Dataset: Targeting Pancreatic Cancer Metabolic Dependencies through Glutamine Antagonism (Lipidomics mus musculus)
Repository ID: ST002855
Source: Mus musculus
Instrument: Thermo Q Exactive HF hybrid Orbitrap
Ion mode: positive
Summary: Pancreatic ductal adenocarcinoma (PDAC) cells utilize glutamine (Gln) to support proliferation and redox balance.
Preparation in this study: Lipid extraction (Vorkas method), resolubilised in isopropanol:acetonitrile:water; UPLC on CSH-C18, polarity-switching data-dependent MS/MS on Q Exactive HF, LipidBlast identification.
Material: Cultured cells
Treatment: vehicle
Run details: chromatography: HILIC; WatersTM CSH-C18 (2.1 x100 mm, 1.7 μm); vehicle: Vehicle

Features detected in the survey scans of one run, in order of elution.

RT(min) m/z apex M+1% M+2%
18.06 850.6989 6.8e4 - -
18.06 575.5032 4.6e4 - -
18.06 506.4204 3.6e4 33 -
18.06 801.5527 2.6e4 - -
18.06 766.7285 2.4e4 - -
18.06 982.7015 2.3e4 61 -
18.06 421.3224 2.1e4 - -
18.06 389.2928 2.0e4 - -
18.06 358.2433 1.7e4 - -
18.06 888.8391 1.6e4 - -
18.06 780.5692 1.5e4 - -
18.06 464.3733 1.4e4 - -
18.06 809.6545 1.4e4 - -
18.06 666.6876 1.4e4 - -
18.06 388.3420 1.4e4 - -
18.09 827.7100 1.6e5 57 -
18.09 880.8318 4.1e4 - -
18.09 540.3168 4.1e4 - -
18.09 912.8011 4.1e4 - -
18.09 792.7441 3.9e4 - -
18.09 895.7145 3.8e4 - -
18.09 394.2949 3.2e4 - -
18.09 964.7176 3.0e4 - -
18.09 758.4843 2.9e4 - -
18.09 418.3102 2.3e4 - -
18.12 923.8171 1.6e5 67 -
18.12 905.7563 9.6e4 - -
18.12 478.3891 9.3e4 - -
18.12 970.8794 7.0e4 - -
18.12 984.8954 4.4e4 76 -
18.12 428.2489 3.6e4 - -
18.12 619.5159 3.0e4 - -
18.12 818.7599 2.6e4 - -
18.12 602.9801 1.7e4 - -
18.12 399.2504 1.4e4 - -
18.12 605.4560 1.3e4 - -
18.14 897.8020 1.3e5 66 -
18.14 1716.5251 8.9e4 136 -
18.14 1360.8770 7.7e4 - -
18.14 871.7870 5.8e4 60 -
18.14 976.8301 4.1e4 - -
18.14 910.8431 3.9e4 - -
18.14 952.8684 3.7e4 - -
18.14 887.7466 3.6e4 74 -
18.14 738.4260 1.4e4 - -
18.16 926.8167 1.6e5 - -
18.16 830.7601 9.7e4 57 -
18.16 950.8143 8.5e4 82 -
18.16 967.8435 7.1e4 61 -
18.16 879.8012 4.1e4 - -
18.16 894.7908 3.7e4 - -
18.16 355.2637 1.5e4 - -
18.21 690.6185 2.0e5 49 -
18.21 369.3513 1.7e5 31 -
18.21 929.8280 1.3e5 61 20
18.21 893.7489 3.9e4 50 -
18.21 905.8172 3.5e4 - -
18.21 482.4052 1.6e4 - -
18.23 535.5085 1.3e5 41 -
18.23 810.7546 1.2e5 55 -
18.23 927.8201 1.0e5 - -
18.23 876.8374 1.0e5 57 -
18.23 811.7150 9.0e4 60 -
18.23 890.8535 8.8e4 56 -
18.23 850.8216 7.9e4 47 -
18.23 561.5240 7.3e4 41 -
18.23 1398.8862 6.2e4 - -
18.23 785.6994 6.0e4 - -
18.23 864.8376 5.9e4 65 -
18.23 867.7413 5.3e4 - -
18.23 507.4772 4.1e4 - -
18.23 789.7333 3.3e4 - -
18.23 841.7255 2.5e4 - -
18.23 931.7723 2.4e4 66 -
18.23 564.4292 2.2e4 - -
18.23 533.4927 2.0e4 - -
18.23 491.3408 1.6e4 - -
18.23 468.3896 1.5e4 - -
18.25 1791.5455 9.5e4 145 -
18.25 754.7284 8.4e4 - -
18.25 509.4928 5.9e4 - -
18.25 902.8526 5.1e4 62 -
18.25 837.7310 4.7e4 70 -
18.25 914.8170 4.6e4 - -
18.25 916.8690 4.1e4 73 -
18.25 844.7757 2.3e4 - -
18.25 978.8436 1.6e4 - -
18.25 815.7483 1.6e4 - -
18.25 615.4116 1.6e4 - -
18.25 956.8460 1.4e4 - -
18.27 934.8222 1.7e5 63 -
18.27 975.8488 9.6e4 70 -
18.27 952.8321 7.5e4 75 24
18.27 1434.8965 5.2e4 111 -
18.27 896.8068 4.4e4 - -
18.27 993.8586 3.2e4 77 -
18.27 852.7005 1.7e4 - -
18.30 858.7911 1.6e5 - -
18.30 899.8177 9.0e4 - -
18.30 913.7619 6.5e4 - -
18.30 870.7911 3.6e4 - -
18.30 928.8683 1.6e4 - -
18.30 593.9424 1.5e4 - -
18.34 1472.4048 5.9e4 - -
18.34 1025.7511 1.7e4 - -
18.36 855.7410 1.7e5 53 -
18.36 934.8794 1.6e5 59 -
18.36 920.8633 1.3e5 69 -
18.36 1865.5636 9.6e4 153 -
18.36 632.5286 8.2e4 - -
18.36 577.5188 5.9e4 - -
18.36 992.7504 5.7e4 - -
18.36 490.4102 5.6e4 34 -
18.36 966.7340 5.4e4 - -
18.36 897.7307 3.1e4 - -
18.36 942.8839 2.1e4 - -
18.36 546.4002 2.0e4 - -
18.36 407.2105 2.0e4 - -
18.36 405.2457 1.7e4 - -
18.36 535.4553 1.7e4 - -
18.36 416.2148 1.7e4 - -
18.36 610.9692 1.4e4 - -
18.36 759.4876 1.4e4 - -
18.36 602.9801 1.4e4 - -
18.36 848.2914 1.3e4 - -
18.38 865.7972 2.0e5 48 -
18.38 820.7754 1.5e5 - -
18.38 936.8373 1.2e5 60 24
18.38 645.5581 1.1e5 52 -
18.38 859.7945 9.8e4 - -
18.38 794.7596 9.0e4 56 -
18.38 969.8593 8.6e4 63 25
18.38 618.5129 8.1e4 - -
18.38 492.4047 7.2e4 - -
18.38 846.7912 6.4e4 - -
18.38 977.8634 5.7e4 65 -
18.38 829.7258 4.8e4 - -
18.38 462.3424 4.5e4 - -
18.38 908.8631 4.4e4 - -
18.38 900.8215 4.4e4 - -
18.38 515.4242 3.1e4 - -
18.38 933.7889 3.0e4 - -
18.38 502.3163 2.6e4 - -
18.38 389.3735 2.3e4 - -
18.38 356.3349 2.0e4 - -
18.38 560.9496 1.8e4 - -
18.38 529.3923 1.8e4 - -
18.38 1012.9264 1.7e4 - -
18.38 414.2309 1.4e4 - -
18.38 457.3498 1.4e4 - -
18.38 590.5336 1.4e4 - -
18.38 432.2803 1.3e4 - -
18.38 468.3167 1.3e4 - -
18.41 671.5739 7.8e4 - -
18.41 915.7773 7.0e4 - -
18.41 966.8876 4.3e4 - -
18.41 980.9000 3.3e4 - -
18.41 815.5854 1.6e4 - -
18.41 377.2125 1.3e4 - -
18.43 925.8331 1.9e5 64 -
18.43 929.8137 1.1e5 - -
18.43 889.7620 5.5e4 74 -
18.43 954.8838 4.1e4 - -
18.43 968.8997 3.2e4 - -
18.43 369.2382 3.1e4 - -
18.45 872.8069 3.4e4 - -
18.45 692.6340 3.3e4 - -
18.45 863.7469 2.4e4 - -
18.47 1939.5826 5.8e4 137 -
18.47 957.8590 4.2e4 64 -
18.47 954.8487 4.1e4 66 -
18.47 393.8391 2.1e4 - -
18.47 855.6539 1.7e4 - -
18.49 890.8170 1.9e5 - -
18.49 550.9111 1.2e5 - -
18.49 916.8326 1.1e5 - -
18.49 864.8014 1.1e5 - -
18.49 838.7855 6.7e4 60 -
18.49 895.7725 2.2e4 - -
18.49 897.7014 2.0e4 - -
18.49 408.3107 1.7e4 - -
18.49 478.8168 1.6e4 - -
18.49 549.4711 1.5e4 - -
18.49 443.3047 1.4e4 - -
18.51 918.8847 1.9e5 53 22
18.51 813.7307 1.2e5 55 -
18.51 561.5241 9.4e4 41 -
18.51 589.5553 8.2e4 42 -
18.51 817.7643 8.2e4 55 -
18.51 930.8845 6.9e4 70 -
18.51 791.7490 6.4e4 46 -
18.51 944.9003 6.0e4 67 -
18.51 559.9488 4.4e4 - -
18.51 549.4878 3.9e4 - -
18.51 575.5034 2.9e4 - -
18.51 898.8220 2.8e4 - -
18.51 924.7231 2.7e4 - -
18.51 898.7049 2.3e4 - -
18.51 528.4737 1.3e4 - -
18.51 541.3203 1.3e4 - -
18.51 442.1246 1.3e4 - -
18.53 782.7599 1.9e5 50 -
18.53 563.5398 1.8e5 37 -
18.53 878.8531 1.3e5 67 -
18.53 892.8692 1.1e5 72 -
18.53 823.7866 9.7e4 52 -
18.53 865.7623 9.1e4 62 22
18.53 509.4928 8.9e4 - -
18.53 537.5245 6.2e4 - -
18.53 978.8364 2.6e4 63 -
18.53 843.7795 2.4e4 - -
18.53 924.8375 1.4e4 - -
18.53 418.1448 1.4e4 - -
18.56 1983.5501 1.5e5 190 -
18.56 362.8993 2.2e4 - -
18.56 876.2652 1.3e4 - -
18.58 886.8225 1.8e5 66 -
18.58 936.8380 9.0e4 67 -
18.58 927.8491 7.9e4 64 -
18.58 977.8646 4.1e4 73 -
18.58 891.7779 2.8e4 66 -
18.58 956.9004 1.8e4 54 -
18.58 456.1402 1.5e4 - -
18.60 971.8752 1.6e5 64 22
18.60 935.8040 8.0e4 59 -
18.60 1000.9277 2.6e4 - -
18.60 1014.9429 2.5e4 69 -
18.62 909.7883 1.9e5 66 -
18.62 974.9111 7.9e4 62 -
18.62 988.9269 6.8e4 74 -
18.62 953.8641 5.8e4 77 -
18.62 760.8636 2.1e4 - -
18.64 919.8440 1.9e5 64 21
18.64 912.8381 1.3e5 75 -
18.64 883.7729 8.1e4 66 -
18.64 874.8227 5.7e4 - -
18.64 956.8643 5.3e4 - -
18.64 948.8953 4.2e4 - -
18.64 853.7632 2.7e4 - -
18.64 917.7931 2.4e4 72 -
18.64 827.7469 1.7e4 - -
18.64 997.8917 1.6e4 - -
18.64 669.5283 1.5e4 - -
18.66 822.7913 1.2e5 - -
18.66 893.8290 6.7e4 65 -
18.66 1110.8404 1.6e4 84 -
18.66 579.5350 1.5e4 - -
18.69 938.8531 9.0e4 64 -
18.69 892.7459 5.1e4 - -
18.69 754.2815 3.5e4 - -
18.69 979.8794 3.3e4 86 -
18.69 493.4081 2.7e4 - -
18.69 356.1523 1.5e4 - -
18.69 533.4145 1.3e4 - -
18.71 674.6720 1.7e5 - -
18.71 765.6100 8.9e4 54 -
18.71 376.2092 5.9e4 25 -
18.71 458.4202 3.2e4 - -
18.71 455.3116 2.1e4 - -
18.71 941.8700 2.0e4 - -
18.71 799.5107 1.8e4 - -
18.71 970.9157 1.7e4 - -
18.71 507.4240 1.4e4 - -
18.71 602.5179 1.4e4 - -
18.71 537.5354 1.3e4 - -
18.73 1331.2336 2.0e5 91 -
18.73 709.6608 1.2e5 53 -
18.73 448.3270 1.1e5 - -
18.73 415.2115 5.1e4 - -
18.73 504.3531 4.0e4 - -
18.73 534.4519 3.9e4 - -
18.73 633.5319 3.8e4 - -
18.73 548.4673 3.4e4 - -
18.73 900.8379 3.3e4 - -
18.73 892.8324 3.2e4 - -
18.73 412.2806 3.0e4 - -
18.73 380.2793 2.7e4 - -
18.73 828.3004 2.6e4 70 -
18.73 651.2109 1.7e4 - -
18.73 472.2751 1.6e4 - -
18.73 468.3897 1.4e4 - -
18.75 589.5553 1.3e5 37 -
18.75 490.3375 5.4e4 - -
18.75 918.8486 5.4e4 - -
18.75 958.9159 5.2e4 75 -
18.75 972.9317 4.8e4 73 -
18.75 520.4361 3.2e4 41 -
18.75 504.4258 2.6e4 - -
18.75 500.3220 2.5e4 - -
18.75 755.2824 2.3e4 66 -
18.75 472.4360 2.1e4 - -
18.75 871.8114 1.6e4 - -
18.75 581.3433 1.5e4 - -
18.75 615.4116 1.3e4 - -
18.78 932.9002 1.7e5 72 24
18.78 946.9160 1.6e5 79 25
18.78 893.7932 7.9e4 56 -
18.78 355.1489 7.7e4 - -
18.78 845.7957 6.4e4 54 -
18.78 952.7555 3.0e4 - -
18.78 866.8166 2.9e4 51 -
18.78 577.5191 2.6e4 - -
18.78 603.5348 2.4e4 - -
18.78 535.5086 1.7e4 - -
18.78 361.3421 1.3e4 - -
18.80 810.7913 1.9e5 59 -
18.80 841.7621 1.5e5 56 -
18.80 537.5244 1.4e5 42 -
18.80 906.8847 1.1e5 67 -
18.80 920.9005 1.0e5 65 -
18.80 851.8185 8.7e4 56 -
18.80 819.7803 5.6e4 - -
18.80 591.5717 3.0e4 - -
18.80 382.3007 1.6e4 - -
18.80 505.8358 1.6e4 - -
18.80 876.2656 1.4e4 - -
18.80 360.3622 1.4e4 - -
18.84 958.8803 9.6e4 64 26
18.84 914.8542 7.3e4 65 -
18.84 955.8805 3.1e4 70 -
18.84 999.9072 2.9e4 - -
18.84 963.8354 2.4e4 44 -
18.84 919.8088 1.5e4 63 -
18.86 932.8648 1.6e5 73 26
18.86 973.8913 5.3e4 - -
18.86 940.8698 3.0e4 - -
18.86 937.8202 2.9e4 - -
18.86 420.8581 2.4e4 - -
18.86 984.8962 1.7e4 - -
18.89 906.8490 1.4e5 70 20
18.89 876.8386 7.6e4 - -
18.89 947.8762 3.4e4 - -
18.89 1130.3167 3.3e4 - -
18.89 385.1781 3.1e4 26 -
18.89 902.8543 2.2e4 - -
18.89 911.8042 2.2e4 - -
18.91 880.8335 1.3e5 62 -
18.91 850.8229 6.7e4 - -
18.91 921.8602 4.1e4 - -
18.93 1032.8662 2.5e4 72 37
18.93 399.2900 1.9e4 - -
18.95 371.1625 4.8e4 - -
18.95 357.1468 3.7e4 23 -
18.95 965.7818 2.6e4 67 -
18.95 1165.8257 1.5e4 217 -
18.97 381.2973 6.2e4 - -
18.97 960.8262 5.8e4 71 36
18.97 353.2662 5.1e4 - -
18.97 440.1268 3.7e4 - -
18.97 408.1370 3.3e4 - -
18.97 1074.9129 3.0e4 92 47
18.97 1092.9239 1.6e4 - -
18.97 1224.9268 1.6e4 93 -
18.97 525.1045 1.3e4 - -
19.00 916.8699 9.2e4 54 -
19.00 895.8094 4.3e4 52 -
19.00 957.8965 2.9e4 76 -
19.00 942.8842 1.5e4 - -
19.00 894.8486 1.5e4 57 -
19.02 864.8390 1.2e5 50 19
19.02 597.9369 1.2e5 - -
19.02 931.8812 7.9e4 73 -
19.02 591.5717 2.2e4 - -
19.06 421.0250 1.9e4 - -
19.09 533.8853 9.8e4 20 88
19.09 593.9428 7.2e4 28 -
19.09 537.9157 7.0e4 14 -
19.09 476.8709 6.7e4 51 -
19.09 578.9061 5.9e4 - -
19.09 407.0453 5.1e4 13 -
19.09 407.0090 4.8e4 - -
19.09 553.8948 4.5e4 - -
19.09 554.9065 3.2e4 - -
19.09 519.8929 3.0e4 16 -
19.09 668.8229 2.9e4 19 -
19.09 474.8712 2.1e4 - -
19.09 419.8521 2.1e4 - -
19.09 482.8618 2.0e4 - -
19.09 664.8285 1.7e4 - -
19.09 551.8958 1.7e4 - -
19.09 531.8901 1.7e4 - -
19.09 496.8768 1.6e4 - -
19.11 369.3518 5.7e4 - -
19.11 905.8656 4.7e4 63 -
19.11 492.8824 3.4e4 - -
19.11 593.9065 2.6e4 31 -
19.11 378.9780 2.1e4 - -
19.11 378.9416 1.9e4 - -
19.11 359.3155 1.5e4 - -
19.11 581.9166 1.4e4 - -
19.11 552.9263 1.3e4 - -
19.13 696.6664 3.0e4 54 12
19.13 1202.3372 2.3e4 - -
19.15 355.2644 3.9e4 17 -
19.15 1206.3353 3.3e4 34 -
19.15 974.9494 3.2e4 75 -
19.15 960.9335 3.0e4 67 25
19.15 934.9178 2.6e4 63 24
19.15 948.9334 2.5e4 67 -
19.18 504.1201 1.6e4 25 -
